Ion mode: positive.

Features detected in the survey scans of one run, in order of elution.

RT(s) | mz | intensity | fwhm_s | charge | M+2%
21 | 169.986 | 1.1e4 | 2 | - | -
21 | 238.046 | 9.6e3 | 2 | - | -
21 | 263.015 | 8.9e3 | 3 | - | -
21 | 479.961 | 8.0e3 | 1 | - | -
21 | 516.029 | 6.9e3 | 1 | - | -
21 | 374.097 | 6.5e3 | 1 | - | -
21 | 341.992 | 5.4e3 | 2 | - | -
22 | 367.143 | 6.3e4 | 1 | - | -
22 | 184.319 | 5.2e4 | 1 | - | -
22 | 241.032 | 4.7e4 | 2 | - | -
22 | 124.999 | 2.5e4 | 1 | - | -
22 | 430.011 | 9.8e3 | 1 | - | -
22 | 316.994 | 5.8e3 | 1 | - | -
22 | 86.094 | 5.4e3 | 1 | - | -
22 | 331.072 | 5.2e3 | 1 | - | -
22 | 84.044 | 3.5e4 | 2 | - | -
22 | 489.119 | 3.4e4 | 2 | - | -
22 | 102.054 | 1.5e4 | 2 | - | -
22 | 126.021 | 1.3e4 | 2 | - | -
22 | 527.077 | 1.3e4 | 1 | - | -
22 | 113.071 | 1.2e4 | 1 | - | -
22 | 511.104 | 1.1e4 | 2 | - | -
22 | 304.162 | 9.4e3 | 2 | - | -
22 | 298.994 | 7.8e3 | 2 | - | -
22 | 115.086 | 5.3e3 | 1 | - | -
22 | 284.081 | 1.3e4 | 2 | - | -
22 | 340.023 | 1.2e4 | 2 | - | -
22 | 219.047 | 1.1e4 | 2 | - | -
22 | 324.051 | 9.8e3 | 2 | - | -
22 | 344.088 | 8.6e3 | 2 | - | -
22 | 381.964 | 7.7e3 | 2 | - | -
22 | 255.065 | 7.7e3 | 2 | - | -
22 | 313.054 | 5.5e3 | 4 | - | -
22 | 600.231 | 5.4e3 | 2 | - | -
22 | 261.104 | 3.0e4 | 2 | - | -
22 | 114.065 | 1.7e4 | 2 | - | -
22 | 129.065 | 1.4e4 | 2 | - | -
22 | 746.219 | 1.1e4 | 2 | 1 | 15
22 | 730.244 | 8.9e3 | 2 | - | -
22 | 310.116 | 5.8e3 | 2 | - | -
22 | 276.157 | 5.4e3 | 3 | - | -
23 | 90.053 | 6.6e4 | 2 | 1 | -
23 | 204.152 | 5.1e4 | 2 | - | -
23 | 146.117 | 2.9e4 | 1 | - | -
23 | 332.098 | 1.2e4 | 2 | - | -
23 | 158.128 | 9.4e3 | 2 | - | -
23 | 171.148 | 8.0e3 | 2 | - | -
23 | 260.053 | 7.6e3 | 2 | - | -
23 | 705.196 | 4.7e4 | 2 | 1 | 11
23 | 134.117 | 3.0e4 | 2 | 1 | -
23 | 689.221 | 2.3e4 | 2 | 1 | -
23 | 228.978 | 1.5e4 | 2 | - | -
23 | 244.078 | 1.5e4 | 2 | - | -
23 | 370.078 | 8.2e3 | 2 | - | -
23 | 262.103 | 6.3e3 | 3 | - | -
23 | 70.063 | 5.0e3 | 2 | - | -
23 | 366.141 | 5.5e4 | 2 | 1 | -
23 | 317.195 | 3.6e4 | 2 | - | -
23 | 631.695 | 3.5e4 | 2 | 2 | -
23 | 639.680 | 2.2e4 | 2 | 2 | -
23 | 292.104 | 1.6e4 | 3 | 1 | -
23 | 819.299 | 1.4e4 | 2 | 1 | -
23 | 138.055 | 1.4e4 | 2 | - | -
23 | 324.059 | 1.4e4 | 2 | - | -
23 | 362.016 | 1.4e4 | 2 | - | -
23 | 623.708 | 1.3e4 | 2 | 2 | -
23 | 601.724 | 1.3e4 | 2 | 2 | -
23 | 949.305 | 1.2e4 | 2 | 1 | -
23 | 488.262 | 1.2e4 | 2 | 1 | -
23 | 584.166 | 1.1e4 | 3 | - | -
23 | 933.329 | 9.5e3 | 2 | 1 | -
23 | 369.251 | 9.4e3 | 2 | 1 | -
23 | 415.053 | 9.2e3 | 3 | - | -
23 | 546.213 | 8.7e3 | 2 | - | -
23 | 568.192 | 8.4e3 | 2 | 1 | -
23 | 346.041 | 8.0e3 | 3 | - | -
23 | 603.711 | 7.6e3 | 3 | 2 | -
23 | 701.278 | 7.4e3 | 2 | - | -
23 | 391.151 | 5.0e3 | 2 | - | -
24 | 160.134 | 6.7e4 | 1 | 1 | -
24 | 246.093 | 5.3e4 | 2 | - | -
24 | 348.072 | 3.5e4 | 2 | 1 | -
24 | 158.027 | 3.2e4 | 12 | - | -
24 | 327.071 | 3.0e4 | 2 | 1 | -
24 | 371.115 | 2.7e4 | 1 | - | -
24 | 247.044 | 2.5e4 | 3 | - | -
24 | 136.061 | 2.2e4 | 2 | - | -
24 | 612.712 | 1.9e4 | 3 | 2 | -
24 | 176.038 | 1.8e4 | 2 | - | -
24 | 238.039 | 1.7e4 | 2 | - | -
24 | 112.050 | 1.7e4 | 2 | - | -
24 | 374.218 | 1.6e4 | 2 | - | -
24 | 194.047 | 1.5e4 | 2 | - | -
24 | 528.199 | 1.4e4 | 2 | 1 | -
24 | 641.706 | 1.4e4 | 2 | 2 | -
24 | 188.128 | 1.4e4 | 2 | - | -
24 | 403.086 | 1.2e4 | 2 | - | -
24 | 282.122 | 1.2e4 | 2 | - | -
24 | 316.106 | 1.1e4 | 2 | - | -
24 | 715.300 | 9.8e3 | 2 | - | -
24 | 173.091 | 9.5e3 | 2 | - | -
24 | 884.296 | 9.1e3 | 2 | 2 | -
24 | 346.044 | 8.2e3 | 3 | - | -
24 | 334.122 | 8.1e3 | 2 | - | -
24 | 231.098 | 7.8e3 | 2 | - | -
24 | 375.221 | 7.8e3 | 2 | - | -
24 | 431.240 | 7.6e3 | 2 | - | -
24 | 700.257 | 6.7e3 | 1 | - | -
24 | 475.154 | 6.7e3 | 2 | 2 | -
24 | 330.062 | 6.5e3 | 2 | - | -
24 | 361.210 | 6.5e3 | 2 | - | -
24 | 743.294 | 6.3e3 | 1 | - | -
24 | 652.702 | 6.3e3 | 2 | 2 | -
24 | 406.144 | 6.2e3 | 3 | - | -
24 | 288.120 | 6.1e3 | 1 | - | -
24 | 388.233 | 5.8e3 | 2 | - | -
24 | 611.699 | 5.7e3 | 2 | - | -
24 | 893.331 | 5.4e3 | 2 | - | -
24 | 305.147 | 5.2e3 | 2 | - | -
24 | 431.046 | 5.2e3 | 3 | - | -
24 | 274.093 | 3.3e4 | 3 | 1 | -
24 | 146.026 | 1.8e4 | 2 | - | -
24 | 613.213 | 1.1e4 | 3 | 2 | -
24 | 277.100 | 9.6e3 | 2 | - | -
24 | 192.160 | 7.7e3 | 2 | - | -
24 | 688.661 | 6.6e3 | 3 | - | -
24 | 234.908 | 6.2e3 | 6 | - | -
24 | 406.137 | 5.8e3 | 3 | - | -
24 | 660.683 | 5.2e3 | 2 | 2 | -
24 | 204.123 | 3.0e4 | 1 | - | -
24 | 205.100 | 2.0e4 | 2 | - | -
24 | 275.936 | 7.3e3 | 6 | - | -
24 | 279.096 | 7.0e3 | 5 | - | -
24 | 192.032 | 6.9e3 | 2 | - | -
25 | 254.011 | 5.2e3 | 3 | - | -
25 | 270.952 | 1.1e4 | 3 | - | -
26 | 270.955 | 1.2e4 | 3 | - | -
26 | 296.068 | 1.1e4 | 4 | - | -
26 | 161.980 | 1.1e4 | 9 | - | -
26 | 316.997 | 7.5e3 | 7 | - | -
26 | 204.997 | 6.9e3 | 6 | - | -
26 | 193.930 | 1.0e4 | 9 | 1 | -
26 | 265.023 | 9.5e3 | 7 | - | -
26 | 179.990 | 5.0e3 | 9 | - | -
27 | 136.931 | 3.2e4 | 9 | - | -
27 | 223.965 | 5.0e3 | 5 | - | -
28 | 195.968 | 2.1e4 | 9 | - | -
28 | 172.976 | 6.6e3 | 6 | - | -
29 | 218.983 | 1.4e4 | 7 | - | -
29 | 236.073 | 1.2e4 | 7 | - | -
30 | 128.950 | 1.4e4 | 8 | - | -
31 | 159.027 | 6.3e3 | 2 | - | -
31 | 215.093 | 5.7e3 | 9 | - | -
31 | 141.957 | 1.9e4 | 10 | - | -
31 | 159.968 | 5.2e3 | 5 | - | -
31 | 77.038 | 1.8e4 | 2 | - | -
31 | 88.022 | 1.0e4 | 1 | - | -
31 | 197.173 | 9.6e3 | 9 | - | -
31 | 194.154 | 9.2e3 | 9 | - | -
31 | 280.093 | 7.3e3 | 4 | - | -
32 | 202.038 | 1.1e4 | 2 | - | -
32 | 160.131 | 1.1e4 | 2 | - | -
32 | 699.538 | 2.2e4 | 2 | 3 | -
32 | 366.140 | 2.0e4 | 3 | - | -
32 | 694.219 | 1.5e4 | 2 | 3 | -
32 | 196.985 | 1.5e4 | 2 | - | -
32 | 292.101 | 7.7e3 | 2 | - | -
32 | 377.121 | 7.2e3 | 1 | - | -
32 | 525.158 | 6.9e3 | 2 | - | -
32 | 631.681 | 5.7e3 | 3 | - | -
33 | 620.692 | 3.8e4 | 2 | 1 | -
33 | 327.063 | 3.1e4 | 3 | 1 | 7
33 | 371.110 | 2.7e4 | 1 | - | -
33 | 884.283 | 2.6e4 | 2 | 2 | -
33 | 274.090 | 2.2e4 | 2 | - | -
33 | 205.097 | 2.0e4 | 1 | - | -
33 | 366.136 | 1.9e4 | 3 | 1 | -
33 | 348.068 | 1.5e4 | 2 | - | -
33 | 112.048 | 1.5e4 | 2 | - | -
33 | 186.111 | 1.1e4 | 2 | - | -
33 | 324.054 | 8.4e3 | 2 | - | -
33 | 715.286 | 8.4e3 | 2 | - | -
33 | 612.703 | 7.7e3 | 2 | 1 | -
33 | 524.904 | 7.1e3 | 2 | - | -
33 | 263.008 | 7.0e3 | 3 | - | -
33 | 475.144 | 6.8e3 | 2 | 2 | -
33 | 392.125 | 5.9e3 | 2 | - | -
33 | 230.113 | 5.9e3 | 2 | - | -
33 | 210.016 | 5.7e3 | 1 | - | -
33 | 699.244 | 5.2e3 | 5 | - | -
33 | 368.990 | 5.1e3 | 2 | - | -
33 | 203.146 | 2.2e4 | 3 | - | -
33 | 743.277 | 5.5e3 | 2 | 1 | -
33 | 192.157 | 5.4e3 | 2 | - | -
33 | 201.004 | 3.8e4 | 2 | - | -
33 | 110.009 | 3.4e4 | 2 | - | -
33 | 226.958 | 3.1e4 | 3 | - | -
33 | 309.045 | 1.8e4 | 2 | - | -
33 | 236.070 | 1.3e4 | 3 | - | -
33 | 173.008 | 9.8e3 | 2 | - | -
